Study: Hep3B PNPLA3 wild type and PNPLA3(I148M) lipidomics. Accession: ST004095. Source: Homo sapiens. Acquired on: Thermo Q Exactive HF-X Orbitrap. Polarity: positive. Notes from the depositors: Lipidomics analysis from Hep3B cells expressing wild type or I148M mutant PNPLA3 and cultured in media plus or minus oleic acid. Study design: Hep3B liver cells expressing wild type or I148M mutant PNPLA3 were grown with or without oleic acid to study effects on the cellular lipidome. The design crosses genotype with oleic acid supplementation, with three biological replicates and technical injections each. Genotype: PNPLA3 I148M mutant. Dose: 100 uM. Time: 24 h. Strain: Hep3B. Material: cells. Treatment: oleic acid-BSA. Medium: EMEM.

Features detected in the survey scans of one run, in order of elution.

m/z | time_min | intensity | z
730.683 | 12.10 | 6.5e5 | -
527.435 | 12.10 | 6.5e5 | -
1292.049 | 12.10 | 6.0e5 | -
1082.038 | 12.10 | 6.0e5 | -
264.268 | 12.11 | 6.5e6 | 1
502.498 | 12.11 | 4.9e6 | 1
582.556 | 12.11 | 4.4e6 | 1
613.519 | 12.11 | 3.4e6 | 1
1076.031 | 12.11 | 2.6e6 | 1
1113.988 | 12.11 | 8.4e5 | -
740.643 | 12.11 | 6.0e5 | -
576.475 | 12.12 | 2.9e6 | 1
658.596 | 12.12 | 6.0e5 | -
694.565 | 12.12 | 5.7e5 | -
818.605 | 12.14 | 2.7e6 | 1
890.656 | 12.14 | 1.2e6 | 1
702.651 | 12.14 | 1.2e6 | -
848.618 | 12.14 | 9.7e5 | -
693.686 | 12.14 | 8.3e5 | -
571.461 | 12.14 | 7.3e5 | -
1124.975 | 12.15 | 1.2e6 | 1
802.561 | 12.15 | 9.9e5 | 1
864.574 | 12.17 | 1.3e6 | 1
684.611 | 12.17 | 9.2e5 | -
728.520 | 12.17 | 5.7e5 | -
483.408 | 12.17 | 5.7e5 | -
776.544 | 12.18 | 8.0e6 | 1
641.550 | 12.18 | 2.9e6 | 1
658.540 | 12.18 | 2.2e6 | 1
901.579 | 12.18 | 1.6e6 | 1
719.608 | 12.18 | 1.5e6 | 1
591.534 | 12.18 | 1.4e6 | 1
582.509 | 12.18 | 8.7e5 | -
838.558 | 12.20 | 7.3e6 | 1
686.627 | 12.20 | 4.2e6 | -
918.606 | 12.20 | 3.4e6 | 1
703.625 | 12.20 | 2.1e6 | 1
556.441 | 12.20 | 1.0e6 | -
663.495 | 12.20 | 8.3e5 | 1
681.650 | 12.21 | 5.4e6 | -
836.544 | 12.21 | 3.8e6 | 1
886.632 | 12.21 | 1.5e6 | 1
666.601 | 12.21 | 7.9e5 | -
679.469 | 12.21 | 6.4e5 | -
666.659 | 12.23 | 9.5e5 | -
902.816 | 12.23 | 6.8e5 | 1
468.389 | 12.23 | 6.7e5 | -
682.653 | 12.26 | 2.5e6 | -
572.524 | 12.26 | 9.9e5 | 1
844.584 | 12.27 | 2.3e6 | 1
745.656 | 12.27 | 2.1e6 | -
614.483 | 12.27 | 2.0e6 | -
526.431 | 12.27 | 1.8e6 | -
227.070 | 12.27 | 1.3e6 | -
657.593 | 12.27 | 1.2e6 | -
699.603 | 12.27 | 1.1e6 | 1
613.480 | 12.27 | 7.1e5 | -
685.624 | 12.29 | 8.7e6 | -
665.655 | 12.29 | 1.9e6 | -
683.608 | 12.29 | 1.9e6 | -
729.660 | 12.29 | 1.5e6 | 1
665.598 | 12.29 | 1.5e6 | -
482.405 | 12.29 | 1.4e6 | -
687.631 | 12.29 | 1.2e6 | -
833.653 | 12.29 | 6.0e5 | -
801.610 | 12.29 | 5.8e5 | -
723.602 | 12.30 | 1.9e6 | 1
742.574 | 12.30 | 1.9e6 | -
667.613 | 12.30 | 1.8e6 | -
587.464 | 12.30 | 1.1e6 | 1
570.457 | 12.31 | 1.7e6 | -
274.274 | 12.31 | 1.6e6 | -
577.519 | 12.33 | 4.1e6 | 1
707.604 | 12.33 | 1.2e6 | 1
584.473 | 12.33 | 1.1e6 | -
637.480 | 12.33 | 1.0e6 | -
718.646 | 12.33 | 1.0e6 | -
683.657 | 12.33 | 6.9e5 | -
704.554 | 12.33 | 6.3e5 | -
290.269 | 12.33 | 6.1e5 | -
586.517 | 12.34 | 1.8e6 | 1
512.415 | 12.34 | 9.9e5 | -
313.321 | 12.34 | 8.2e5 | -
438.379 | 12.34 | 7.0e5 | -
743.578 | 12.36 | 8.4e5 | -
790.576 | 12.36 | 7.6e5 | -
821.585 | 12.36 | 7.4e5 | -
854.637 | 12.36 | 6.1e5 | -
718.574 | 12.38 | 8.0e6 | 1
858.597 | 12.38 | 4.5e6 | 1
603.534 | 12.38 | 3.4e6 | -
856.583 | 12.38 | 2.9e6 | 1
744.589 | 12.38 | 2.4e6 | -
882.598 | 12.38 | 2.1e6 | 1
820.620 | 12.38 | 1.4e6 | 1
632.525 | 12.38 | 1.1e6 | 1
246.101 | 12.38 | 7.6e5 | -
781.592 | 12.38 | 6.7e5 | -
737.509 | 12.38 | 5.7e5 | -
546.524 | 12.39 | 3.7e6 | 1
564.535 | 12.39 | 3.3e6 | 1
804.619 | 12.39 | 1.1e6 | -
1570.176 | 12.40 | 3.5e6 | 1
932.622 | 12.40 | 3.1e6 | -
740.426 | 12.40 | 2.6e6 | -
1544.157 | 12.40 | 2.5e6 | -
757.620 | 12.40 | 2.3e6 | 1
1568.165 | 12.40 | 2.1e6 | -
1594.178 | 12.40 | 1.7e6 | 1
729.775 | 12.40 | 9.6e5 | -
1596.188 | 12.42 | 3.3e6 | 1
655.565 | 12.42 | 2.7e6 | 1
1518.141 | 12.42 | 2.7e6 | 1
1516.124 | 12.42 | 2.3e6 | 1
1506.141 | 12.42 | 1.8e6 | -
745.593 | 12.42 | 1.6e6 | -
719.541 | 12.42 | 9.6e5 | -
1529.134 | 12.43 | 2.9e6 | -
734.939 | 12.43 | 2.0e6 | -
1503.123 | 12.43 | 1.6e6 | -
735.632 | 12.45 | 3.4e6 | -
728.781 | 12.45 | 2.6e6 | -
798.539 | 12.46 | 2.6e6 | -
772.074 | 12.46 | 2.2e6 | -
1543.146 | 12.46 | 1.8e6 | -
795.571 | 12.48 | 7.8e6 | -
906.605 | 12.48 | 3.9e6 | -
1888.448 | 12.48 | 2.9e6 | -
658.540 | 12.48 | 1.3e6 | -
767.774 | 12.49 | 6.7e6 | 1
755.476 | 12.49 | 5.9e6 | -
760.211 | 12.49 | 4.5e6 | 1
629.550 | 12.49 | 3.5e6 | 1
1900.956 | 12.49 | 3.5e6 | -
761.983 | 12.49 | 2.4e6 | -
1532.156 | 12.51 | 3.5e6 | -
1151.364 | 12.51 | 2.4e6 | 2
844.536 | 12.51 | 1.6e6 | -
760.479 | 12.52 | 7.6e6 | 2
1555.146 | 12.52 | 4.4e6 | -
760.758 | 12.52 | 4.0e6 | -
771.574 | 12.52 | 3.0e6 | -
1528.130 | 12.53 | 2.5e6 | -
1520.278 | 12.53 | 2.1e6 | 1
761.460 | 12.55 | 3.6e6 | 2
214.358 | 12.56 | 5.5e6 | -
760.737 | 12.56 | 3.9e6 | -
651.535 | 12.56 | 3.7e6 | -
1545.161 | 12.56 | 2.7e6 | -
652.538 | 12.58 | 2.6e6 | -
302.789 | 12.58 | 2.2e6 | -
1578.146 | 12.59 | 8.1e6 | 1
785.585 | 12.59 | 3.1e6 | -
302.794 | 12.59 | 1.9e6 | -
1940.483 | 12.61 | 3.0e6 | -
692.523 | 12.64 | 5.4e6 | 1
787.494 | 12.64 | 4.1e6 | -
214.356 | 12.65 | 4.9e6 | -
1177.880 | 12.65 | 2.8e6 | -
797.588 | 12.65 | 2.1e6 | -
1571.179 | 12.66 | 3.0e6 | -
908.623 | 12.66 | 2.9e6 | -
806.074 | 12.66 | 2.2e6 | -
1571.679 | 12.66 | 1.4e6 | -
781.177 | 12.68 | 5.5e6 | -
794.110 | 12.68 | 5.2e6 | 1
786.191 | 12.68 | 4.9e6 | 1
840.573 | 12.68 | 4.8e6 | 1
631.566 | 12.68 | 3.5e6 | -
787.205 | 12.68 | 2.5e6 | 2
788.024 | 12.68 | 1.9e6 | 2
757.622 | 12.71 | 7.4e6 | 1
814.559 | 12.71 | 2.4e6 | -
909.625 | 12.71 | 2.1e6 | -
824.555 | 12.71 | 1.6e6 | -
882.607 | 12.72 | 8.3e6 | 1
1436.068 | 12.74 | 6.5e6 | 1
791.616 | 12.74 | 2.0e6 | -
754.615 | 12.74 | 1.3e6 | -
606.553 | 12.75 | 3.4e6 | -
865.579 | 12.75 | 2.9e6 | -
756.553 | 12.76 | 2.1e6 | -
788.009 | 12.76 | 1.9e6 | -
1508.139 | 12.76 | 1.8e6 | -
1890.414 | 12.78 | 1.5e6 | -
986.884 | 12.79 | 1.5e6 | -
1596.192 | 12.81 | 3.6e6 | 1
1881.898 | 12.82 | 3.3e6 | 1
1510.088 | 12.82 | 2.6e6 | 1
1868.890 | 12.82 | 2.3e6 | -
738.649 | 12.84 | 3.8e6 | -
751.542 | 12.84 | 1.8e6 | -
744.191 | 12.84 | 1.8e6 | -
739.643 | 12.84 | 1.5e6 | -
828.507 | 12.84 | 1.4e6 | -
308.295 | 12.84 | 1.2e6 | -
1488.598 | 12.85 | 2.7e6 | -
744.927 | 12.85 | 2.4e6 | -
746.600 | 12.85 | 1.8e6 | -
773.587 | 12.85 | 1.5e6 | -
